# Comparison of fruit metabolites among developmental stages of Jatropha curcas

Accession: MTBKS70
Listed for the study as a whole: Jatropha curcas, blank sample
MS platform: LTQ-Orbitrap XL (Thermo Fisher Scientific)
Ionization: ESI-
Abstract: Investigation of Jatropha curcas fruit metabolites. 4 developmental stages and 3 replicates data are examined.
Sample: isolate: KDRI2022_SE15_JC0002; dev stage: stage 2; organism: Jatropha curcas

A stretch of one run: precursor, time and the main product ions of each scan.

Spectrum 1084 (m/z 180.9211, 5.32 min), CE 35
|Product m/z|intensity|
|:---|:---|
|96.932|1.00|

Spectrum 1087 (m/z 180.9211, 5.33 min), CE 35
|Product m/z|intensity|
|:---|:---|
|96.955|1.00|

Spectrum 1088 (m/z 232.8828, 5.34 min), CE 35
|Product m/z|intensity|
|:---|:---|
|96.918|1.00|

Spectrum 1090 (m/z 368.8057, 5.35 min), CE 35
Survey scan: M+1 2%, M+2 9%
|Product m/z|intensity|
|:---|:---|
|232.863|1.00|

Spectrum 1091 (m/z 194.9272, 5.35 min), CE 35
|Product m/z|intensity|
|:---|:---|
|96.907|1.00|

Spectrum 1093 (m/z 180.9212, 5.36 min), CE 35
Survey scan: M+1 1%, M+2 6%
|Product m/z|intensity|
|:---|:---|
|96.986|1.00|

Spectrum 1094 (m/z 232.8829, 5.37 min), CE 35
|Product m/z|intensity|
|:---|:---|
|96.946|1.00|

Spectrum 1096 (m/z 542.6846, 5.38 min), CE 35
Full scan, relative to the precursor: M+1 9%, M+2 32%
|Product m/z|intensity|
|:---|:---|
|406.763|1.00|
|232.857|0.13|

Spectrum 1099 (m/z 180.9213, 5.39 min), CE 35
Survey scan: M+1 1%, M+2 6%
|Product m/z|intensity|
|:---|:---|
|96.961|1.00|

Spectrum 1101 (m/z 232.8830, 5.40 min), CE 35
|Product m/z|intensity|
|:---|:---|
|96.918|1.00|

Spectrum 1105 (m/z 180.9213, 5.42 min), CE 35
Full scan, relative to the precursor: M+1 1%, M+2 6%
|Product m/z|intensity|
|:---|:---|
|96.922|1.00|

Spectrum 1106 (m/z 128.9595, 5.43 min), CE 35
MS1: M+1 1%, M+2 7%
|Product m/z|intensity|
|:---|:---|
|101.083|1.00|
|55.200|0.28|

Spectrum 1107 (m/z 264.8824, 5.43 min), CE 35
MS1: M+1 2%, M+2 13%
|Product m/z|intensity|
|:---|:---|
|180.943|1.00|
|218.965|0.45|

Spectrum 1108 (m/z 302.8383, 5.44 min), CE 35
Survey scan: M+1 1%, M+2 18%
|Product m/z|intensity|
|:---|:---|
|218.896|1.00|

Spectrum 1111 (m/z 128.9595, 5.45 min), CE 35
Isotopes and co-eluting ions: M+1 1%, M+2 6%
|Product m/z|intensity|
|:---|:---|
|85.067|1.00|
|100.833|0.48|

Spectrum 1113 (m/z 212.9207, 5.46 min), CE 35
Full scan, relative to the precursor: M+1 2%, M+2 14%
|Product m/z|intensity|
|:---|:---|
|128.948|1.00|

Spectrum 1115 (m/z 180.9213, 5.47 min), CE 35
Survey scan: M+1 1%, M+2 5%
|Product m/z|intensity|
|:---|:---|
|96.948|1.00|

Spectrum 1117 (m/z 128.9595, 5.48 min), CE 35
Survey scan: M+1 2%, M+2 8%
|Product m/z|intensity|
|:---|:---|
|85.038|1.00|

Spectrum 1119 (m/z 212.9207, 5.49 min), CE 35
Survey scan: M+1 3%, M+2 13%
|Product m/z|intensity|
|:---|:---|
|128.924|1.00|

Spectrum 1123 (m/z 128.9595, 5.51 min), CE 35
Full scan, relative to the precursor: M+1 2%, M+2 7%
|Product m/z|intensity|
|:---|:---|
|55.011|1.00|
|101.127|0.79|

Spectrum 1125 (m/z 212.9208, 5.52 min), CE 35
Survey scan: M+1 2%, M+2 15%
|Product m/z|intensity|
|:---|:---|
|128.943|1.00|

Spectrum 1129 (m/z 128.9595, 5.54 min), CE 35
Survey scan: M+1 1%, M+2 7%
|Product m/z|intensity|
|:---|:---|
|84.962|1.00|

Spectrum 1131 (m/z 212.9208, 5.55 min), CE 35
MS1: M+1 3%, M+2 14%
|Product m/z|intensity|
|:---|:---|
|128.943|1.00|

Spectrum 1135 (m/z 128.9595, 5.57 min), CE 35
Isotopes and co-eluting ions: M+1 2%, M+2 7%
|Product m/z|intensity|
|:---|:---|
|100.915|1.00|

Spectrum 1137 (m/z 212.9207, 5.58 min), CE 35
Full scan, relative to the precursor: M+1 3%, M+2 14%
|Product m/z|intensity|
|:---|:---|
|128.909|1.00|

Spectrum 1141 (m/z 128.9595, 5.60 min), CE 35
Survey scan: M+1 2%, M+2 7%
|Product m/z|intensity|
|:---|:---|
|57.048|1.00|
|100.825|0.98|
|84.961|0.82|
|55.154|0.38|

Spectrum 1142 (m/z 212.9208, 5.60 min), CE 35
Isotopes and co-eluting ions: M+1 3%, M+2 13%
|Product m/z|intensity|
|:---|:---|
|128.907|1.00|

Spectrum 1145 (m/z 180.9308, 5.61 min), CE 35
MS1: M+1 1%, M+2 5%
|Product m/z|intensity|
|:---|:---|
|96.976|1.00|

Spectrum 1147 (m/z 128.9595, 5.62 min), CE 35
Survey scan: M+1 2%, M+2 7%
|Product m/z|intensity|
|:---|:---|
|85.218|1.00|
|111.110|0.18|

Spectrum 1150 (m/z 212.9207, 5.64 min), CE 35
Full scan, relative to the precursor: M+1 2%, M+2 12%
|Product m/z|intensity|
|:---|:---|
|128.950|1.00|

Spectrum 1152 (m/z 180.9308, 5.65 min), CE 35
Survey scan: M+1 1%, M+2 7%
|Product m/z|intensity|
|:---|:---|
|96.941|1.00|

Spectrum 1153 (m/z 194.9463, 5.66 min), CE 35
|Product m/z|intensity|
|:---|:---|
|176.891|1.00|
|96.984|0.07|

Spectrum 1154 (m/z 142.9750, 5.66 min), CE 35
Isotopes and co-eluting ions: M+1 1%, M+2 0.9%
|Product m/z|intensity|
|:---|:---|
|96.949|1.00|

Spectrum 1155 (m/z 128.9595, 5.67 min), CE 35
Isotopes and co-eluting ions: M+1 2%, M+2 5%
|Product m/z|intensity|
|:---|:---|
|85.069|1.00|
|57.113|0.81|
|101.103|0.18|
|73.002|0.09|

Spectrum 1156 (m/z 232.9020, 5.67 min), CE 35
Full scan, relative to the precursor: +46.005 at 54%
|Product m/z|intensity|
|:---|:---|
|214.889|1.00|
|97.002|0.15|

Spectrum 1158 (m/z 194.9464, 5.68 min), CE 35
|Product m/z|intensity|
|:---|:---|
|176.921|1.00|
|96.988|0.08|

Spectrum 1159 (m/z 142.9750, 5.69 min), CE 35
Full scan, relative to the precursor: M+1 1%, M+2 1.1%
|Product m/z|intensity|
|:---|:---|
|96.983|1.00|

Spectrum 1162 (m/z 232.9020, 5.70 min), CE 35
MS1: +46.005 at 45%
|Product m/z|intensity|
|:---|:---|
|214.881|1.00|
|96.949|0.18|

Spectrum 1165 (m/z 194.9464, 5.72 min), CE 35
|Product m/z|intensity|
|:---|:---|
|176.936|1.00|
|97.019|0.09|

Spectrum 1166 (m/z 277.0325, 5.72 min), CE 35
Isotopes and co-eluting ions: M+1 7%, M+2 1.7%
|Product m/z|intensity|
|:---|:---|
|96.953|1.00|

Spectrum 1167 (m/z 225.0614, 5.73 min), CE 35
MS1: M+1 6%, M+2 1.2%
|Product m/z|intensity|
|:---|:---|
|179.047|1.00|

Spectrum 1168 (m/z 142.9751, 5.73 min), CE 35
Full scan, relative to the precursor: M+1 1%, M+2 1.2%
|Product m/z|intensity|
|:---|:---|
|96.968|1.00|

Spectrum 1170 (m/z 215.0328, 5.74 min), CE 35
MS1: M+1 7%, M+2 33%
|Product m/z|intensity|
|:---|:---|
|79.021|1.00|
|169.203|0.09|
|153.107|0.08|
|140.119|0.05|

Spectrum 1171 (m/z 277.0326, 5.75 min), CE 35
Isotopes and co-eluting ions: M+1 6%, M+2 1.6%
|Product m/z|intensity|
|:---|:---|
|96.942|1.00|

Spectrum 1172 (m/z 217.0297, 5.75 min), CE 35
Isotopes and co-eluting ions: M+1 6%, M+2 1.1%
|Product m/z|intensity|
|:---|:---|
|198.974|1.00|
|79.028|0.82|
|87.108|0.31|
|201.138|0.13|
|172.050|0.10|
|80.873|0.08|

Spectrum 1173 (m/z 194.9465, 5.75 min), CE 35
|Product m/z|intensity|
|:---|:---|
|176.919|1.00|
|97.045|0.08|

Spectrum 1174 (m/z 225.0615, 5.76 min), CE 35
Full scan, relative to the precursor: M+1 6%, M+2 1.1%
|Product m/z|intensity|
|:---|:---|
|179.077|1.00|

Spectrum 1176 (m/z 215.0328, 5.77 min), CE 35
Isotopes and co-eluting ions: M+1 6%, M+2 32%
|Product m/z|intensity|
|:---|:---|
|79.029|1.00|
|178.988|0.30|
|140.103|0.24|
|153.009|0.13|
|140.985|0.09|
|125.925|0.05|

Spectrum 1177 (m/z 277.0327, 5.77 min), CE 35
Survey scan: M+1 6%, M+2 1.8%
|Product m/z|intensity|
|:---|:---|
|96.999|1.00|

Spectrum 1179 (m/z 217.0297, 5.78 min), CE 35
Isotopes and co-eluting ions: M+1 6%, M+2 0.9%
|Product m/z|intensity|
|:---|:---|
|198.978|1.00|
|79.006|0.90|
|179.065|0.32|
|154.975|0.19|
|144.849|0.12|
|170.982|0.09|

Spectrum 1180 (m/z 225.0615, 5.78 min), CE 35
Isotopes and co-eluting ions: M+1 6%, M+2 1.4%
|Product m/z|intensity|
|:---|:---|
|179.054|1.00|

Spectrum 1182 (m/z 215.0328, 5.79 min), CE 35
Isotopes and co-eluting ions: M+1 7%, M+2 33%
|Product m/z|intensity|
|:---|:---|
|79.039|1.00|
|179.085|0.28|
|154.238|0.17|
|141.222|0.15|
|197.167|0.08|

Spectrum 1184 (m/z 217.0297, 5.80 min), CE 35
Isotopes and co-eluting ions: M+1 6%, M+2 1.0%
|Product m/z|intensity|
|:---|:---|
|179.100|1.00|
|199.007|0.55|
|79.070|0.25|
|89.043|0.08|
|155.134|0.06|
|158.898|0.04|

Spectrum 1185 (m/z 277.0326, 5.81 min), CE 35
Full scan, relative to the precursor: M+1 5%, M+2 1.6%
|Product m/z|intensity|
|:---|:---|
|96.976|1.00|

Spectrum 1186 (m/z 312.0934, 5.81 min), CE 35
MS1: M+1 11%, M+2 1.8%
|Product m/z|intensity|
|:---|:---|
|132.076|1.00|
|214.118|0.43|

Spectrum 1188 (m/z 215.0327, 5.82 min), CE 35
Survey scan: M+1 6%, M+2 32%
|Product m/z|intensity|
|:---|:---|
|79.043|1.00|
|179.182|0.49|
|154.062|0.11|
|160.998|0.10|
|187.153|0.10|

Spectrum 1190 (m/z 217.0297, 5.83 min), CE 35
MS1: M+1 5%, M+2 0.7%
|Product m/z|intensity|
|:---|:---|
|179.105|1.00|
|199.046|0.59|
|127.102|0.37|
|188.828|0.26|
|79.004|0.24|
|89.127|0.12|
|101.137|0.08|
|119.096|0.06|

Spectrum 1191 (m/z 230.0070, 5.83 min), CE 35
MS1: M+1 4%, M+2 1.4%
|Product m/z|intensity|
|:---|:---|
|132.038|1.00|

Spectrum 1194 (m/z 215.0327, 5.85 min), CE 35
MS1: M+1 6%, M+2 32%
|Product m/z|intensity|
|:---|:---|
|179.018|1.00|
|78.991|0.66|
|152.935|0.14|
|160.870|0.10|
|185.171|0.08|

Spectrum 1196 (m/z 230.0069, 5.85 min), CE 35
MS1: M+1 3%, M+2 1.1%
|Product m/z|intensity|
|:---|:---|
|132.052|1.00|

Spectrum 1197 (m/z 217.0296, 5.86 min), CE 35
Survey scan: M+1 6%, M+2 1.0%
|Product m/z|intensity|
|:---|:---|
|127.045|1.00|
|144.974|1.00|
|89.015|0.84|
|188.973|0.70|
|178.972|0.29|
|199.025|0.17|
|79.042|0.04|

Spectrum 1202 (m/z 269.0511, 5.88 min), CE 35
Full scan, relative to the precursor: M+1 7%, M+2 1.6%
|Product m/z|intensity|
|:---|:---|
|88.939|1.00|
|171.057|0.21|

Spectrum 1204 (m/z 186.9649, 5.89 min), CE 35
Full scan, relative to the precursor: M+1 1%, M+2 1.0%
|Product m/z|intensity|
|:---|:---|
|88.975|1.00|

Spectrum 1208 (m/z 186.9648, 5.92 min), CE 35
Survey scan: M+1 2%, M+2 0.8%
|Product m/z|intensity|
|:---|:---|
|88.989|1.00|

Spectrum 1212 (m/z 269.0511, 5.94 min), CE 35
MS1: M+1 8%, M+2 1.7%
|Product m/z|intensity|
|:---|:---|
|88.964|1.00|

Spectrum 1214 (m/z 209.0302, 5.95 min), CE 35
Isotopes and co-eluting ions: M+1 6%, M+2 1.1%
|Product m/z|intensity|
|:---|:---|
|190.979|1.00|
|85.058|0.39|
|147.110|0.06|

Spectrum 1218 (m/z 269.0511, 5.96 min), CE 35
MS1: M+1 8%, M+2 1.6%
|Product m/z|intensity|
|:---|:---|
|88.958|1.00|

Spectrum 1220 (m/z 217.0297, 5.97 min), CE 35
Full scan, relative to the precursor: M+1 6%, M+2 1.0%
|Product m/z|intensity|
|:---|:---|
|179.046|1.00|
|119.093|0.11|
|143.065|0.09|
|188.960|0.08|
|89.076|0.07|
|126.980|0.04|
|131.134|0.04|

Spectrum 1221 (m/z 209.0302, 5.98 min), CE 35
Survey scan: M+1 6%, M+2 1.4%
|Product m/z|intensity|
|:---|:---|
|191.060|1.00|
|85.008|0.43|
|147.062|0.07|

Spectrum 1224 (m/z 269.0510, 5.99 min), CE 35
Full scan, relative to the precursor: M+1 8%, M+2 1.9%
|Product m/z|intensity|
|:---|:---|
|88.970|1.00|

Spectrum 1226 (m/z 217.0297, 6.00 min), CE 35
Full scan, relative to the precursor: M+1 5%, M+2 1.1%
|Product m/z|intensity|
|:---|:---|
|179.055|1.00|
|181.079|0.12|
|161.001|0.12|
|88.939|0.09|
|119.142|0.06|

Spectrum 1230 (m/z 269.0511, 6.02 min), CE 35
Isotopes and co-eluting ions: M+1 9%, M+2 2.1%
|Product m/z|intensity|
|:---|:---|
|88.964|1.00|

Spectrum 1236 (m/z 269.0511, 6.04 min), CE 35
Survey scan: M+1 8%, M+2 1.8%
|Product m/z|intensity|
|:---|:---|
|88.958|1.00|

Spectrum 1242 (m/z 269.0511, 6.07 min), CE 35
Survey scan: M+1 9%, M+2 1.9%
|Product m/z|intensity|
|:---|:---|
|88.982|1.00|
